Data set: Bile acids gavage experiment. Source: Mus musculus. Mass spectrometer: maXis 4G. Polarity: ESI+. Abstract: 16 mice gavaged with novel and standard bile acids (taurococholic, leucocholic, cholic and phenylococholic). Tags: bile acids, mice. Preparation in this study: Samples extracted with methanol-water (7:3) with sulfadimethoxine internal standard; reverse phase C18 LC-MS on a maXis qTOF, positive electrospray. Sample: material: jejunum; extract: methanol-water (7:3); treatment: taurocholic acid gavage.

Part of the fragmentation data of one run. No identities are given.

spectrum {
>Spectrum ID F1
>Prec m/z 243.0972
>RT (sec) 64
     peak_mz            I
     84.0509          103
     84.0859           47
     98.0672           49
    103.0633           41
    109.0450          241
    110.0266          390
    110.0675           45
    111.0279           43
    127.0531          999
    129.1072           54
    212.1068           45
}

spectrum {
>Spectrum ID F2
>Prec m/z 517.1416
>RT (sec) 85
     peak_mz            I
     86.1026          131
    112.0540          999
    113.0580          106
    114.0554           78
    127.0517           71
    129.0636           86
    147.0785           94
    148.0617           74
    159.0776           76
    161.0679           72
    186.0844           73
    187.1022          109
    202.1222           76
    207.0737           95
    213.0862           86
    215.1324          110
    217.0830           97
    217.1173           66
    241.0827           87
    244.0908          154
    255.1028           71
    274.1324           92
}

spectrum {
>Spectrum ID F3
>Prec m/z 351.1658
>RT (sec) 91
     peak_mz            I
     84.0489          284
     93.0564           65
     99.0650           93
    103.0585          128
    110.0268           54
    110.0777          103
    113.0682           52
    120.0833          999
    126.0587           57
    127.0567           63
    130.0534          414
    136.0801          116
    138.0722           49
    147.0796          124
    170.0841           61
    177.0668           78
    177.1019           83
    178.0643           56
    192.1082           70
    221.1295           79
    261.0920           52
    292.1158           55
}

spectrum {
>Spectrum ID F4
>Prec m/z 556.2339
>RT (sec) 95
     peak_mz            I
    102.0587           86
    110.0746          999
    136.0807          121
    139.0727           76
    152.0613           95
    156.0843          120
    167.0932          148
    173.0540           78
    173.0953           77
    185.0938          110
    187.0691           81
    195.0590           69
    195.0897          448
    201.0929           75
    212.0997           95
    217.1152          109
    227.1196           71
    229.1514           71
    288.0872           92
    292.1133           90
    310.1125          159
    425.1447          197
}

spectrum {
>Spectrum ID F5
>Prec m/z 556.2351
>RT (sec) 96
     peak_mz            I
     84.0839           74
    110.0755          999
    111.0766          104
    132.1072           87
    152.0600          120
    155.0827           96
    157.0929           98
    167.0971          241
    174.0886           65
    195.0861          414
    196.0924           79
    199.1141           69
    217.1189           65
    221.0941           79
    288.0881          107
    292.1067           85
    310.1092           79
    312.1113           64
    369.1972           62
    425.1484          123
    538.2222           63
    556.2363          197
}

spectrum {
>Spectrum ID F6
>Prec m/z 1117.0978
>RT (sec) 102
     peak_mz            I
    136.0799          116
    137.0610           78
    179.0713          267
    180.0707           55
    196.0966          999
    197.1011           86
    921.9919          133
}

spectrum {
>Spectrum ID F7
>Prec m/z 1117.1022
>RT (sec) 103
     peak_mz            I
     91.0572           42
    136.0746          101
    137.0658           62
    179.0703          333
    180.0714           54
    196.0963          999
    197.1030          123
    922.0218          101
}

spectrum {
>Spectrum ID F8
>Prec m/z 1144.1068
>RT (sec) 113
     peak_mz            I
    120.0824           55
    142.1730           53
    144.0658           52
    166.0883          135
    177.1043          229
    223.0705          124
    223.1062          999
    224.1089          232
    574.2763           55
    922.0114          926
    923.0191          170
    923.9955           73
    924.0390           70
}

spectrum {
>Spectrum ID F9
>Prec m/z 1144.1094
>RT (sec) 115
     peak_mz            I
    166.0921          105
    167.0917           54
    177.1088           65
    223.1085          999
    224.1084          135
    243.1367           46
    332.1776           59
    374.2147           52
    520.1863           46
    921.8834           47
    922.0147          479
    923.0185          206
}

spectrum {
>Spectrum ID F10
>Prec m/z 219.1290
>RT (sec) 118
     peak_mz            I
     83.0671           44
     86.1021          107
     93.0512           84
     95.0645           67
    110.0750          999
    111.0771           92
    156.0782          449
}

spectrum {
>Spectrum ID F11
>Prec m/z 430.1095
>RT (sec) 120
     peak_mz            I
     84.0848           90
     98.0277           85
    102.0583          155
    129.1063          214
    130.0538           54
    136.0653          999
    137.0653           75
    159.0778          156
    172.0743           69
    185.0578           64
    187.0727          114
    187.1083           67
    197.1307           60
    213.0478           67
    215.1374          126
    217.0833           77
    226.1167           77
    244.1244           69
    245.0722           58
    255.0650           55
    261.1580           86
    325.0690           77
}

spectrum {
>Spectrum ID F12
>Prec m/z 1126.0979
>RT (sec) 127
     peak_mz            I
    188.0715          609
    189.0743           80
    205.0970          999
    206.0989          106
    922.0074          126
}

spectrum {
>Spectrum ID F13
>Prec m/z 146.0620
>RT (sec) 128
     peak_mz            I
     89.0418          327
     90.0497          319
     91.0607          396
     92.0619          121
    115.0605          218
    116.0550          193
    117.0605          999
    118.0677          118
    129.0493           51
    131.0751           57
    142.0705           99
    144.0786           60
}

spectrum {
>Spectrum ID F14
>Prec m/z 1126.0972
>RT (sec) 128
     peak_mz            I
    188.0709          779
    189.0739           89
    205.0976          999
    206.0999          132
    922.0095          145
}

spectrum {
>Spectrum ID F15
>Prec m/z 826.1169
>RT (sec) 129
     peak_mz            I
    146.0634           58
    188.0709          493
    189.0750           65
    205.0975          208
    622.0279          999
    623.0349          165
}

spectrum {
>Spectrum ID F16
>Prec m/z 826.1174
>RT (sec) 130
     peak_mz            I
    188.0714          549
    189.0742           98
    205.0977          325
    622.0275          999
    623.0354          116
}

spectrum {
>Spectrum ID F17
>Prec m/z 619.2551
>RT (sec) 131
     peak_mz            I
    125.9932          246
    171.1179          180
    187.1419          284
    188.0732          420
    189.0778          228
    197.1289          193
    202.0834          180
    205.0950          244
    213.0873          196
    217.0802          370
    230.1157          261
    243.1358          320
    244.1262          269
    245.0747          999
    246.0806          177
    246.1536          213
    289.9375          218
    374.1183          705
    375.1212          363
    393.9716          367
    477.9875          268
    540.0046          879
}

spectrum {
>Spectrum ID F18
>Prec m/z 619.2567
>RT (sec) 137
     peak_mz            I
     84.0497          172
    146.0633          152
    147.0818          207
    173.0932          147
    187.1084          230
    188.0717          336
    197.1311          170
    199.0725          146
    215.1368          249
    217.0821          361
    230.1119          236
    231.0944          199
    244.1265          203
    245.0771          999
    368.1582          262
    374.1198          527
    393.9702          171
    455.9809          197
    477.9922          300
    540.0080          588
    558.0093          173
    617.3249          163
}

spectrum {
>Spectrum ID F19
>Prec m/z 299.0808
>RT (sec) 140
     peak_mz            I
     97.0300           46
    110.0756           47
    135.0343           55
    136.0647          999
    137.0678           80
    152.0585          518
    153.0418           80
    156.0783           45
    187.1086          297
}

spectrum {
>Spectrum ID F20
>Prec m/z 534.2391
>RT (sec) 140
     peak_mz            I
     86.1013          259
    145.0998          294
    146.0630          136
    155.0836          231
    156.1019          134
    157.1390          160
    173.0925          305
    187.0751          200
    187.1096          430
    187.1487          179
    188.0745          204
    197.1257          117
    200.1437          120
    201.0853          215
    201.1229          999
    202.1235          149
    215.1413          153
    216.0955          144
    217.0805          134
    228.0976          117
    229.1157          204
    245.0910          121
}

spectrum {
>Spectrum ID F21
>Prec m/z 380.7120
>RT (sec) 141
     peak_mz            I
    100.0794          337
    101.0771          270
    110.0652          310
    129.1056          280
    130.0895          279
    136.0812          252
    145.1002          999
    147.1151          675
    155.0849          332
    156.0849          226
    173.0935          658
    197.1297          331
    201.0881          757
    213.1244          389
    215.1376          497
    220.1181          236
    240.0988          251
    252.0714          356
    258.1055          448
    260.1968          515
    329.1450          427
    371.2310          422
}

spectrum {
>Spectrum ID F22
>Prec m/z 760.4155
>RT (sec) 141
     peak_mz            I
    173.0909          152
    199.0765           89
    201.0923          111
    204.0888           82
    214.1571          124
    226.1258          166
    240.0870           80
    244.1283          119
    245.1140           93
    260.2034           75
    301.1545           89
    373.1684           82
    374.1752           82
    391.2069           81
    446.1110          100
    460.1943          132
    483.2271          107
    484.2180           83
    495.2156           75
    501.2323          137
    502.2355           78
    760.4190          999
}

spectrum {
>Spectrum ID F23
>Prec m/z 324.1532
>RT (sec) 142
     peak_mz            I
     84.0425           64
     95.0645           49
    102.0683           53
    103.0585          157
    105.0731           46
    110.0735          127
    120.0838          999
    121.0860          113
    133.0629           46
    139.0531           46
    145.0845           58
    146.0609           59
    150.0700           45
    150.1119           46
    152.0845           60
    153.0634           47
    154.0585           61
    159.0786           58
    177.1099           56
    205.0913           51
    211.1172           49
    212.1451           45
}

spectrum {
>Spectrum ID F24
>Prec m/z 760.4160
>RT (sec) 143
     peak_mz            I
    112.0532          154
    136.0655          200
    147.0785           82
    152.0589           86
    187.1075          114
    188.0685          115
    215.1387          103
    226.1246          107
    244.1320           96
    283.1359           83
    327.1684           89
    332.0728          150
    370.2406           97
    371.2252          102
    372.2320           80
    373.1692          113
    388.2529          114
    390.2020           85
    442.2198           82
    446.1108           92
    501.2271          197
    760.4186          999
}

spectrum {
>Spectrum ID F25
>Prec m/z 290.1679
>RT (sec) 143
     peak_mz            I
    130.0891           65
    135.0345          137
    136.0643          999
    137.0648           97
    152.0583          878
    153.0444          190
    175.1177           63
}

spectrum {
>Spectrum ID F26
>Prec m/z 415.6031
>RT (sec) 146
     peak_mz            I
    112.0542          765
    136.0643          999
    155.0851           78
    185.1642           44
    187.1070           80
    192.0789           62
    201.1230           50
    215.1398           49
    216.0883          389
    217.0914           70
    217.1191          239
    332.0712           72
}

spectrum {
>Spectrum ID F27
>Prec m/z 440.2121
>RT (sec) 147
     peak_mz            I
    110.0749          650
    126.0690          147
    136.0647          343
    143.1209          589
    152.0617          107
    156.0808          135
    171.1149          463
    190.0971           92
    199.1067          285
    217.1188          999
    218.1185          191
    221.1045          201
    227.1029          279
    230.1139          183
    235.1176          131
    267.1093          325
    354.1749          106
    355.1606          203
    356.1409          243
    378.1406          136
    396.1490          285
    424.1435          196
}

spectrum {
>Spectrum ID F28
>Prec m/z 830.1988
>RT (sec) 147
     peak_mz            I
    112.0539          203
    136.0654          818
    138.0596          130
    161.0591           93
    188.0726          228
    192.0771          249
    210.0874          122
    216.0870          999
    217.0909          127
    308.0631           97
    332.0773          439
    333.0758          182
    492.0630          594
    493.0624          144
    499.1217          105
    510.0690          246
    590.1071          114
    608.0988          175
    621.1257          205
    622.0292          360
    645.1282          131
    830.1886          112
}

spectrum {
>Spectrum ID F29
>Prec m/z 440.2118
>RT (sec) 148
     peak_mz            I
    110.0751          551
    136.0650          116
    143.1203          691
    152.0599          113
    171.1141          277
    199.1084          232
    217.1188          999
    218.1214          122
    221.1033          223
    227.1024          334
    235.1187          155
    239.1140          159
    249.0978          150
    267.1082          394
    336.1658          114
    354.1750          175
    355.1609          405
    355.6619          133
    356.1445          421
    378.1398          161
    396.1489          350
    424.1430          249
}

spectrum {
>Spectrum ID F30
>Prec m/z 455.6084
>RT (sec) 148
     peak_mz            I
    136.0651          585
    137.0663           61
    152.0586          999
    153.0607           93
    216.0850           64
    232.0825           76
    244.1290           42
    332.0764          145
}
